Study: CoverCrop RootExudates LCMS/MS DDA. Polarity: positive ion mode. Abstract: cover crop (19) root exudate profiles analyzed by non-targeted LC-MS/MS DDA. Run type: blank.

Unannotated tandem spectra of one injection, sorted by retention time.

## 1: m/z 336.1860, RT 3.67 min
1. (112.1150 999)
2. (318.2065 857)
3. (190.1605 759)
4. (108.0857 741)
5. (192.1723 566)
6. (336.1842 528)
7. (108.0792 401)
8. (172.1326 349)
9. (112.1103 337)
10. (190.1286 336)
11. (123.0906 314)
12. (243.1709 311)
13. (220.1037 292)
14. (192.1360 286)
15. (136.0508 256)
16. (98.0972 251)
17. (232.0966 250)
18. (163.0739 241)
19. (200.0839 238)
20. (210.0462 238)
21. (254.1185 232)
22. (128.0728 230)
23. (166.0955 219)
24. (201.0901 219)
25. (204.1495 216)
26. (134.1058 206)
27. (148.1127 205)
28. (140.0593 203)
29. (122.0974 200)
30. (175.1252 189)
31. (138.1010 184)
32. (185.0999 184)
33. (209.1740 178)
34. (126.0936 175)
35. (239.1476 175)
36. (295.1295 174)

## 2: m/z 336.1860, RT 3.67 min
1. (108.0801 999)
2. (112.1185 745)
3. (318.2093 680)
4. (254.1399 489)
5. (127.0387 452)
6. (336.1875 448)
7. (232.1702 403)
8. (261.0985 391)
9. (122.1041 369)
10. (290.2195 359)
11. (154.0890 350)
12. (164.0775 346)
13. (231.2133 346)
14. (166.0558 338)
15. (190.1571 326)
16. (124.0790 318)
17. (300.1994 305)
18. (145.1072 304)
19. (131.0469 285)
20. (112.1109 284)
21. (181.1445 277)
22. (202.1183 277)
23. (261.0878 273)
24. (260.1272 272)
25. (192.1705 269)
26. (275.1335 261)
27. (161.0859 257)
28. (290.2089 252)
29. (277.1241 248)
30. (300.1845 241)
31. (294.2030 236)
32. (207.1008 234)
33. (256.1671 232)
34. (291.1833 228)
35. (110.0980 225)
36. (184.1160 225)

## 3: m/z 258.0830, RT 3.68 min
1. (135.0806 999)
2. (212.1110 261)
3. (240.1046 162)
4. (225.0886 96)
5. (136.0853 90)
6. (213.1138 73)
7. (184.0824 44)
8. (177.0723 39)
9. (223.0994 39)
10. (107.0518 38)
11. (109.0538 38)
12. (229.0949 37)
13. (222.0935 33)
14. (117.0640 33)
15. (225.0752 31)
16. (118.0747 30)
17. (115.0526 30)
18. (226.0821 29)
19. (144.0826 27)
20. (164.0768 26)
21. (181.0900 26)
22. (194.0995 26)
23. (172.1139 25)
24. (136.0766 23)
25. (195.0870 23)
26. (157.0674 22)
27. (196.0785 22)
28. (200.1105 22)
29. (214.9898 22)
30. (241.1016 22)
31. (199.1224 22)
32. (224.0650 21)
33. (156.0858 21)
34. (185.1156 21)
35. (121.0887 19)
36. (110.0997 18)

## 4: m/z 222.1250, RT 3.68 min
1. (123.0916 999)
2. (98.0715 659)
3. (140.0821 172)
4. (134.0963 151)
5. (141.1006 147)
6. (122.0715 133)
7. (81.0412 106)
8. (122.0602 97)
9. (121.0887 96)
10. (107.0881 91)
11. (91.0539 77)
12. (81.0481 72)
13. (95.0577 72)
14. (136.1098 71)
15. (205.1696 71)
16. (136.0983 69)
17. (162.0570 67)
18. (123.0469 57)
19. (137.0679 57)
20. (152.0662 56)
21. (97.9527 55)
22. (136.0757 45)
23. (123.0646 44)
24. (99.9121 43)
25. (135.0752 43)
26. (137.0359 43)
27. (166.0853 43)
28. (96.0834 43)
29. (106.0697 42)
30. (95.0493 41)
31. (119.0534 41)
32. (119.0842 40)
33. (121.0806 39)
34. (122.0309 39)
35. (108.0501 38)
36. (147.0974 37)

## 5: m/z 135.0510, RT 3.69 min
1. (77.0408 999)
2. (107.0485 606)
3. (91.0540 548)
4. (91.0608 466)
5. (115.0550 439)
6. (65.0426 257)
7. (107.0567 175)
8. (107.0742 175)
9. (121.0687 154)
10. (95.0555 130)
11. (78.0478 118)
12. (93.0705 109)
13. (94.0812 88)
14. (95.0479 83)
15. (116.0546 76)
16. (108.0553 73)
17. (117.0616 73)
18. (107.0701 72)
19. (94.0639 70)
20. (121.0497 70)
21. (120.0548 69)
22. (79.0411 67)
23. (79.0584 64)
24. (105.0691 64)
25. (119.0456 64)
26. (95.0438 63)
27. (93.0598 61)
28. (101.0373 61)
29. (106.0758 61)
30. (119.0378 61)
31. (119.0876 61)
32. (121.0857 61)
33. (93.0467 58)
34. (108.0796 58)
35. (116.0621 58)
36. (65.0339 54)

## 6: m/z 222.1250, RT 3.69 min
1. (123.0914 999)
2. (123.0979 357)
3. (98.0730 295)
4. (140.0849 209)
5. (122.0740 199)
6. (148.1097 172)
7. (122.0644 170)
8. (141.1010 154)
9. (120.0835 135)
10. (95.0647 124)
11. (81.0471 112)
12. (105.0737 88)
13. (161.0909 87)
14. (123.0712 86)
15. (149.0994 86)
16. (91.0568 81)
17. (147.0131 80)
18. (132.0850 73)
19. (108.0785 72)
20. (108.0718 72)
21. (207.0684 71)
22. (94.0661 68)
23. (107.0752 65)
24. (148.0836 61)
25. (176.1091 59)
26. (136.0747 58)
27. (132.0956 56)
28. (180.1157 56)
29. (121.0989 54)
30. (149.1158 54)
31. (204.0893 54)
32. (135.1072 53)
33. (108.0527 52)
34. (145.1008 52)
35. (131.0825 51)
36. (159.0843 49)

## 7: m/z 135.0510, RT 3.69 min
1. (107.0497 999)
2. (91.0556 653)
3. (77.0388 251)
4. (105.0665 159)
5. (79.0548 154)
6. (120.0905 149)
7. (107.0912 141)
8. (77.0451 127)
9. (116.0627 88)
10. (115.0618 86)
11. (107.0699 76)
12. (118.0438 76)
13. (119.0784 76)
14. (93.0597 71)
15. (120.0803 71)
16. (92.0536 63)
17. (67.0275 61)
18. (93.0698 61)
19. (119.0400 61)
20. (82.0397 55)
21. (118.0577 55)
22. (92.0198 50)
23. (119.0322 50)
24. (95.0468 48)
25. (104.0718 48)
26. (106.0599 48)
27. (106.0684 48)
28. (115.0547 48)
29. (53.9369 45)
30. (81.0722 45)
31. (117.0391 45)
32. (120.0583 45)
33. (121.0647 45)
34. (121.0737 45)
35. (77.0332 45)

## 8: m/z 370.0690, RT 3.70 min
1. (189.0392 999)
2. (112.1123 313)
3. (161.0443 260)
4. (128.0357 194)
5. (212.1367 171)
6. (123.0798 159)
7. (221.0721 119)
8. (290.0921 106)
9. (153.0908 97)
10. (174.0450 94)
11. (121.0023 93)
12. (129.0616 89)
13. (161.0378 89)
14. (137.0599 86)
15. (164.0802 80)
16. (128.0629 78)
17. (139.0837 78)
18. (174.0350 78)
19. (309.2036 78)
20. (108.0884 77)
21. (120.9939 77)
22. (140.1143 77)
23. (327.1881 77)
24. (222.0621 70)
25. (181.0785 67)
26. (139.0717 66)
27. (149.0542 66)
28. (137.0967 63)
29. (209.1143 63)
30. (143.0619 62)
31. (353.1615 62)
32. (138.1250 61)
33. (209.0878 58)
34. (240.1651 58)
35. (174.9904 56)
36. (179.0424 56)

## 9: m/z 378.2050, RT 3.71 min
1. (218.1077 999)
2. (181.0981 538)
3. (135.1012 491)
4. (164.0762 418)
5. (360.1736 415)
6. (327.1452 408)
7. (121.1002 390)
8. (144.0739 372)
9. (136.0773 369)
10. (135.0557 337)
11. (214.1191 337)
12. (360.2061 337)
13. (234.1082 331)
14. (244.1326 325)
15. (254.1601 325)
16. (173.1071 319)
17. (221.1229 296)
18. (248.9918 296)
19. (112.1082 294)
20. (279.1812 278)
21. (290.1822 278)
22. (224.1837 272)
23. (301.1522 272)
24. (150.0936 266)
25. (222.1110 266)
26. (296.1899 266)
27. (109.0727 254)
28. (123.0839 254)
29. (133.0603 254)
30. (286.1621 254)
31. (362.1678 254)
32. (125.1099 248)
33. (133.0738 248)
34. (148.1102 248)
35. (296.1169 248)
36. (299.2362 248)

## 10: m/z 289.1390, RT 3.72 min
1. (168.1432 999)
2. (208.0997 802)
3. (83.0915 775)
4. (211.0798 689)
5. (159.0902 668)
6. (83.0835 547)
7. (142.1349 511)
8. (108.0813 505)
9. (160.0863 480)
10. (208.1355 476)
11. (84.0487 462)
12. (130.1217 462)
13. (244.1004 420)
14. (212.1388 384)
15. (91.0576 362)
16. (167.0411 351)
17. (226.0969 348)
18. (109.0658 341)
19. (142.1283 331)
20. (135.0853 331)
21. (123.0805 327)
22. (231.1541 327)
23. (271.1453 327)
24. (191.1564 320)
25. (272.1640 320)
26. (135.0913 318)
27. (102.1025 313)
28. (107.0875 313)
29. (133.1024 308)
30. (120.0690 306)
31. (146.0997 304)
32. (58.0285 298)
33. (99.0416 298)
34. (111.0451 298)
35. (177.1134 298)
36. (232.1376 298)

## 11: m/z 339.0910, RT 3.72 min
1. (149.0243 999)
2. (121.0271 126)
3. (112.1104 112)
4. (112.1165 100)
5. (88.0422 67)
6. (102.0605 61)
7. (208.1440 51)
8. (125.0618 36)
9. (126.0572 32)
10. (224.0941 29)
11. (321.2159 29)
12. (88.0378 29)
13. (136.0847 27)
14. (107.0833 26)
15. (123.0804 26)
16. (77.0430 25)
17. (170.1177 24)
18. (149.1111 24)
19. (258.0850 23)
20. (102.0536 22)
21. (204.0638 22)
22. (294.1589 22)
23. (321.1624 22)
24. (245.1730 21)
25. (189.1477 20)
26. (138.0962 20)
27. (205.0883 19)
28. (123.0896 19)
29. (184.1329 18)
30. (166.1234 18)
31. (132.0592 18)
32. (251.1755 18)
33. (257.2031 18)
34. (282.1902 18)
35. (150.0288 18)
36. (111.0845 18)

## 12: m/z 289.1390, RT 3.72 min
1. (168.1391 999)
2. (83.0844 361)
3. (162.0949 334)
4. (112.1195 319)
5. (159.0884 283)
6. (179.0341 251)
7. (163.0780 236)
8. (141.0802 224)
9. (152.1123 224)
10. (272.1492 201)
11. (176.0894 200)
12. (134.0949 196)
13. (188.1081 182)
14. (121.0706 176)
15. (121.0978 176)
16. (132.0795 176)
17. (273.1633 175)
18. (165.1032 173)
19. (135.0843 170)
20. (229.1070 167)
21. (249.1397 164)
22. (136.0797 161)
23. (172.0415 152)
24. (175.0884 152)
25. (244.1761 152)
26. (149.0862 149)
27. (184.1156 149)
28. (198.0615 146)
29. (201.1062 146)
30. (88.0442 140)
31. (126.0946 140)
32. (135.1035 140)
33. (142.1289 140)
34. (270.0971 140)
35. (95.0883 137)
36. (107.0656 137)
